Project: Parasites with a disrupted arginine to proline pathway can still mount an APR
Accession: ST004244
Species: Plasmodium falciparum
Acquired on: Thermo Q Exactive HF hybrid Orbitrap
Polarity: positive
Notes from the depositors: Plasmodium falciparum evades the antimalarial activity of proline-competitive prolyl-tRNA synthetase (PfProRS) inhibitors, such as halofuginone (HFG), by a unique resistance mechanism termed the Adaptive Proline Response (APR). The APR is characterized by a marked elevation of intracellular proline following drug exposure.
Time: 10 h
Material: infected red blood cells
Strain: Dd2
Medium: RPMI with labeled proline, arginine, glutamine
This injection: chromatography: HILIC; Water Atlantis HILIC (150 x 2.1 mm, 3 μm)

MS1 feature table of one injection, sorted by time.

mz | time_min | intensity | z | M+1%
118.065 | 5.56 | 1.0e6 | - | -
780.588 | 5.56 | 3.3e6 | 1 | 49
778.573 | 5.56 | 3.2e6 | 1 | 48
165.113 | 5.56 | 3.8e5 | - | -
124.087 | 5.58 | 3.6e6 | - | -
748.525 | 5.58 | 1.6e6 | 1 | 48
182.985 | 5.58 | 1.4e6 | - | -
110.020 | 5.58 | 4.0e5 | - | -
141.000 | 5.59 | 8.6e5 | - | -
158.027 | 5.59 | 2.3e6 | - | -
725.530 | 5.59 | 1.6e6 | - | -
790.536 | 5.59 | 1.0e6 | 1 | 47
141.958 | 5.59 | 9.9e5 | - | -
98.512 | 5.59 | 5.2e5 | - | -
724.526 | 5.60 | 3.8e6 | - | -
726.532 | 5.60 | 4.1e5 | - | -
792.552 | 5.61 | 1.9e6 | 1 | 50
174.038 | 5.61 | 1.5e6 | 1 | 6
153.060 | 5.61 | 9.1e5 | 1 | 4
344.227 | 5.61 | 6.9e5 | - | -
796.585 | 5.61 | 5.0e5 | 1 | 49
794.568 | 5.61 | 2.0e6 | 1 | 51
163.133 | 5.61 | 5.0e5 | - | -
100.075 | 5.62 | 3.2e6 | - | -
535.400 | 5.62 | 4.1e5 | 2 | 70
197.173 | 5.62 | 5.1e5 | - | -
74.096 | 5.62 | 4.2e5 | - | -
182.985 | 5.63 | 1.2e6 | - | -
730.574 | 5.63 | 5.8e5 | 1 | 49
754.572 | 5.63 | 5.8e5 | 1 | 52
728.558 | 5.63 | 4.8e5 | - | -
163.133 | 5.63 | 4.3e5 | - | -
124.087 | 5.63 | 3.1e6 | - | -
742.528 | 5.63 | 6.7e5 | - | -
754.536 | 5.63 | 4.8e5 | - | -
762.504 | 5.63 | 4.3e5 | - | -
158.027 | 5.64 | 2.2e6 | - | -
216.085 | 5.64 | 1.3e6 | - | -
196.169 | 5.65 | 3.4e6 | - | -
100.075 | 5.65 | 3.2e6 | - | -
767.539 | 5.65 | 3.1e6 | - | -
770.568 | 5.65 | 8.2e5 | 1 | 48
172.133 | 5.65 | 5.4e5 | - | -
726.543 | 5.65 | 4.9e5 | 1 | 42
702.542 | 5.66 | 9.5e5 | 1 | 44
571.428 | 5.66 | 7.3e5 | 2 | 58
205.068 | 5.66 | 6.5e5 | 1 | 8
163.133 | 5.67 | 5.1e5 | - | -
216.085 | 5.68 | 1.2e6 | - | -
98.512 | 5.68 | 3.9e5 | - | -
141.958 | 5.68 | 8.8e5 | - | -
172.133 | 5.68 | 4.7e5 | - | -
136.062 | 5.69 | 2.2e6 | - | -
182.985 | 5.69 | 1.1e6 | - | -
748.573 | 5.69 | 5.4e5 | 1 | 22
197.173 | 5.69 | 4.2e5 | - | -
732.552 | 5.69 | 1.2e6 | 1 | 49
730.537 | 5.69 | 8.4e5 | 1 | 43
141.000 | 5.69 | 7.8e5 | - | -
216.085 | 5.70 | 1.3e6 | - | -
79.836 | 5.70 | 6.4e5 | - | -
304.299 | 5.71 | 9.7e5 | 1 | 19
79.836 | 5.71 | 7.9e5 | - | -
172.133 | 5.71 | 5.4e5 | - | -
79.837 | 5.71 | 4.7e5 | - | -
728.521 | 5.71 | 4.3e5 | 1 | 43
79.612 | 5.71 | 4.1e5 | - | -
205.068 | 5.72 | 6.9e5 | - | -
577.518 | 5.72 | 5.0e5 | 1 | 44
197.173 | 5.72 | 4.1e5 | - | -
704.521 | 5.73 | 1.8e6 | 1 | 38
712.490 | 5.73 | 4.3e5 | 1 | 44
124.087 | 5.74 | 3.1e6 | - | -
557.412 | 5.74 | 4.7e5 | 2 | 61
141.000 | 5.74 | 7.1e5 | - | -
172.133 | 5.74 | 5.9e5 | - | -
702.505 | 5.74 | 4.7e5 | 1 | 46
124.087 | 5.75 | 2.9e6 | - | -
158.027 | 5.75 | 2.3e6 | - | -
688.489 | 5.75 | 1.2e6 | 1 | 41
182.985 | 5.75 | 1.2e6 | - | -
692.522 | 5.75 | 7.6e5 | 1 | 46
141.000 | 5.76 | 8.1e5 | - | -
686.474 | 5.76 | 5.6e5 | 1 | 43
163.133 | 5.76 | 4.7e5 | - | -
100.075 | 5.77 | 3.2e6 | - | -
339.288 | 5.77 | 6.9e5 | 1 | 22
662.474 | 5.78 | 7.9e5 | 1 | 39
182.985 | 5.78 | 1.4e6 | - | -
300.289 | 5.79 | 2.4e6 | - | -
141.000 | 5.79 | 8.1e5 | - | -
100.075 | 5.80 | 3.2e6 | - | -
788.542 | 5.80 | 2.4e6 | 1 | 47
790.558 | 5.80 | 1.2e6 | 1 | 50
786.526 | 5.80 | 9.9e5 | 1 | 45
593.441 | 5.80 | 7.2e5 | 2 | 66
301.292 | 5.80 | 5.1e5 | 1 | 11
158.027 | 5.81 | 2.2e6 | - | -
216.085 | 5.81 | 1.3e6 | - | -
187.225 | 5.82 | 1.1e6 | 1 | 8
